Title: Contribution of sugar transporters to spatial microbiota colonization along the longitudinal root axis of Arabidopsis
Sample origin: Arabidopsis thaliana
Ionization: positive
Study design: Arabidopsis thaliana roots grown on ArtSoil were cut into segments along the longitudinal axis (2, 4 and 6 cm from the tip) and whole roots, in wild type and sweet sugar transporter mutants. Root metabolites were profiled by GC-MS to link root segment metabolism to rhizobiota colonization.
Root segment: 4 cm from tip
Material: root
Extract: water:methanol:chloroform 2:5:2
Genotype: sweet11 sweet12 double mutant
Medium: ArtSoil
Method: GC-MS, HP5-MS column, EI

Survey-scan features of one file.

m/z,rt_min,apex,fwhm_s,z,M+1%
215.0,13.25,1.3e3,2,-,-
293.0,13.25,1.3e3,2,-,-
301.1,13.25,1.2e3,2,-,-
331.1,13.25,1.2e3,2,-,-
144.0,13.25,1.2e3,3,-,-
200.0,13.25,1.2e3,3,-,-
333.1,13.26,6.1e3,2,-,-
306.1,13.26,5.6e3,2,-,-
216.1,13.26,5.5e3,2,-,-
89.0,13.26,5.1e3,3,-,-
175.0,13.26,3.8e3,3,-,-
143.0,13.26,3.5e3,3,-,-
230.1,13.26,3.3e3,2,-,-
113.0,13.26,3.3e3,2,-,-
188.1,13.26,2.7e3,2,-,-
334.1,13.26,2.7e3,2,1,29
163.0,13.26,2.5e3,2,-,-
161.0,13.26,2.5e3,2,-,-
344.1,13.26,2.2e3,2,-,-
87.0,13.26,2.2e3,4,-,-
211.1,13.26,2.2e3,2,-,-
329.1,13.26,2.1e3,1,1,32
345.1,13.26,1.9e3,2,-,-
85.0,13.26,1.5e3,5,-,-
424.2,13.26,1.5e3,2,1,24
419.1,13.26,1.4e3,1,1,31
173.0,13.26,1.1e3,2,-,-
246.0,13.26,1.1e3,2,-,-
271.1,13.26,1.1e3,2,-,-
116.1,13.26,5.7e3,3,-,-
102.1,13.26,5.0e3,3,-,-
422.3,13.26,4.9e3,2,1,43
291.1,13.26,4.4e3,2,-,-
154.0,13.26,3.3e3,3,-,-
145.0,13.26,2.8e3,2,-,-
91.0,13.26,2.2e3,4,-,-
395.1,13.26,2.1e3,2,-,-
159.0,13.26,2.0e3,2,-,-
142.0,13.26,1.8e3,3,-,-
185.0,13.26,1.7e3,3,-,-
151.0,13.26,1.3e3,3,-,-
90.0,13.26,1.2e3,3,-,-
396.1,13.26,1.0e3,2,-,-
100.0,13.26,3.8e3,3,-,-
88.0,13.26,1.4e3,3,-,-
176.0,13.26,1.1e3,4,-,-
64.0,13.26,1.1e3,4,-,-
187.0,13.27,4.7e3,2,-,-
160.0,13.27,2.2e3,3,-,-
99.0,13.27,1.5e3,3,-,-
63.0,13.27,1.5e3,3,-,-
174.1,13.28,6.3e3,2,-,-
257.1,13.30,2.5e3,2,1,26
271.2,13.37,1.5e3,2,-,-
295.0,13.39,1.8e3,1,1,26
305.0,13.39,1.2e3,2,-,-
205.1,13.41,2.7e3,3,1,25
217.0,13.41,2.6e3,3,-,-
88.0,13.41,1.8e3,3,-,-
145.0,13.42,1.1e3,3,-,-
161.1,13.43,4.1e3,2,1,20
101.0,13.43,3.9e3,3,-,-
349.1,13.48,3.2e3,3,1,33
231.1,13.48,2.3e3,4,-,-
259.1,13.49,4.1e3,3,1,25
171.1,13.51,8.1e3,2,1,20
186.0,13.51,3.2e3,2,-,-
190.0,13.51,1.1e3,3,-,-
293.1,13.51,2.7e3,2,-,-
221.0,13.51,2.6e3,6,-,-
292.1,13.52,7.7e3,2,-,-
335.1,13.52,2.4e3,2,1,25
294.1,13.52,1.3e3,2,-,-
307.1,13.52,3.8e3,2,-,-
319.1,13.52,3.8e3,3,-,-
334.1,13.52,3.4e3,2,-,-
393.1,13.52,1.8e3,2,-,-
308.0,13.52,1.4e3,2,-,-
430.1,13.52,1.3e3,2,-,-
277.1,13.52,1.3e3,2,-,-
306.1,13.52,1.3e3,3,-,-
394.2,13.52,4.2e3,2,1,43
189.0,13.52,3.6e3,3,-,-
305.1,13.52,2.2e3,2,-,-
396.1,13.52,1.3e3,2,-,-
511.2,13.52,1.2e3,2,-,-
322.0,13.52,1.1e3,2,-,-
266.0,13.52,1.0e3,2,-,-
134.9,13.52,2.2e3,6,-,-
320.1,13.52,1.5e3,2,-,-
211.0,13.53,4.0e3,2,1,25
224.9,13.53,1.4e3,2,-,-
285.0,13.53,1.3e3,2,-,-
315.1,13.53,5.3e3,2,1,32
370.1,13.53,3.5e3,2,1,36
256.0,13.53,2.5e3,2,-,-
341.0,13.53,2.2e3,3,-,-
328.0,13.53,1.5e3,2,-,-
118.0,13.53,1.4e3,5,-,-
373.0,13.53,1.4e3,2,1,28
314.1,13.53,1.2e3,2,-,-
389.0,13.53,1.2e3,2,-,-
445.2,13.53,4.0e3,1,1,30
387.1,13.53,2.4e3,2,1,39
241.0,13.53,1.2e3,2,-,-
101.0,13.54,6.0e3,4,-,-
132.0,13.55,4.2e3,3,-,-
140.0,13.55,2.3e3,2,-,-
392.1,13.55,1.1e3,3,-,-
145.1,13.56,7.2e3,2,-,-
139.1,13.56,7.0e3,2,-,-
204.1,13.56,5.6e3,2,-,-
114.0,13.56,5.5e3,2,-,-
301.1,13.56,5.3e3,3,-,-
116.0,13.56,5.0e3,3,-,-
115.0,13.56,4.6e3,3,-,-
142.0,13.56,4.4e3,2,-,-
273.1,13.56,4.0e3,2,-,-
72.1,13.56,3.9e3,4,-,-
362.2,13.56,3.8e3,2,1,37
173.0,13.56,2.1e3,2,-,-
86.0,13.56,1.9e3,2,-,-
112.0,13.56,1.8e3,3,-,-
144.0,13.56,1.8e3,3,-,-
99.0,13.56,1.5e3,4,-,-
174.0,13.56,1.4e3,2,-,-
141.0,13.56,1.2e3,3,-,-
214.0,13.56,1.1e3,2,-,-
202.0,13.56,1.1e3,3,-,-
227.1,13.56,7.7e3,2,-,-
100.0,13.56,7.0e3,2,-,-
230.1,13.56,5.1e3,2,-,-
344.1,13.56,3.7e3,2,-,-
188.0,13.56,3.4e3,2,-,-
216.1,13.56,3.2e3,3,-,-
84.0,13.56,3.1e3,2,-,-
83.0,13.56,2.9e3,3,-,-
228.1,13.56,2.9e3,2,-,-
113.0,13.56,2.8e3,4,-,-
244.1,13.56,2.7e3,2,-,-
291.1,13.56,2.4e3,2,-,-
258.0,13.56,2.4e3,3,-,-
302.1,13.56,2.3e3,2,-,-
272.1,13.56,2.2e3,2,-,-
70.0,13.56,1.7e3,4,-,-
98.0,13.56,1.6e3,3,-,-
274.1,13.56,1.3e3,2,-,-
303.1,13.56,1.2e3,4,-,-
345.1,13.56,2.0e3,3,-,-
172.0,13.56,1.9e3,2,-,-
102.0,13.56,1.9e3,5,-,-
159.0,13.56,1.6e3,3,-,-
183.0,13.56,1.3e3,2,-,-
154.1,13.57,2.5e3,2,-,-
85.0,13.57,1.7e3,5,-,-
153.0,13.57,1.1e3,3,-,-
213.0,13.57,1.0e3,3,-,-
215.0,13.57,1.3e3,2,-,-
305.1,13.57,7.9e3,1,1,32
129.0,13.57,6.3e3,8,-,-
143.0,13.57,2.7e3,2,-,-
163.0,13.57,2.1e3,2,1,18
191.0,13.58,8.0e3,2,1,23
257.1,13.58,7.1e3,3,-,-
169.0,13.58,3.1e3,2,-,-
318.1,13.58,1.7e3,2,-,-
255.0,13.58,1.6e3,2,-,-
317.1,13.58,1.6e3,2,-,-
346.0,13.58,1.5e3,3,-,-
332.0,13.58,1.3e3,2,-,-
253.0,13.59,4.9e3,2,1,27
331.0,13.59,3.0e3,2,-,-
95.0,13.59,1.0e3,4,-,-
309.1,13.59,1.5e3,1,1,25
307.1,13.61,1.5e3,4,-,-
292.1,13.62,6.7e3,2,1,31
333.1,13.63,1.5e3,3,-,-
152.0,13.65,2.0e3,3,-,-
174.0,13.65,1.2e3,2,-,-
204.0,13.67,2.6e3,3,-,-
201.1,13.68,2.7e3,2,-,-
83.0,13.68,1.4e3,3,-,-
199.0,13.68,1.1e3,4,-,-
317.1,13.68,5.2e3,2,1,27
221.0,13.69,3.8e3,2,1,19
251.1,13.69,2.0e3,1,-,-
104.0,13.69,1.6e3,2,-,-
193.0,13.69,1.3e3,2,-,-
151.0,13.69,1.2e3,3,-,-
185.0,13.69,1.0e3,4,-,-
257.1,13.69,4.4e3,2,1,23
189.0,13.69,1.8e3,3,-,-
140.0,13.69,1.2e3,2,-,-
247.0,13.69,2.3e3,3,1,25
113.0,13.70,1.1e3,5,-,-
188.1,13.70,2.9e3,3,-,-
174.0,13.73,2.3e3,3,-,-
307.1,13.74,1.1e3,2,-,-
276.0,13.74,1.1e3,3,-,-
305.0,13.75,1.1e3,3,-,-
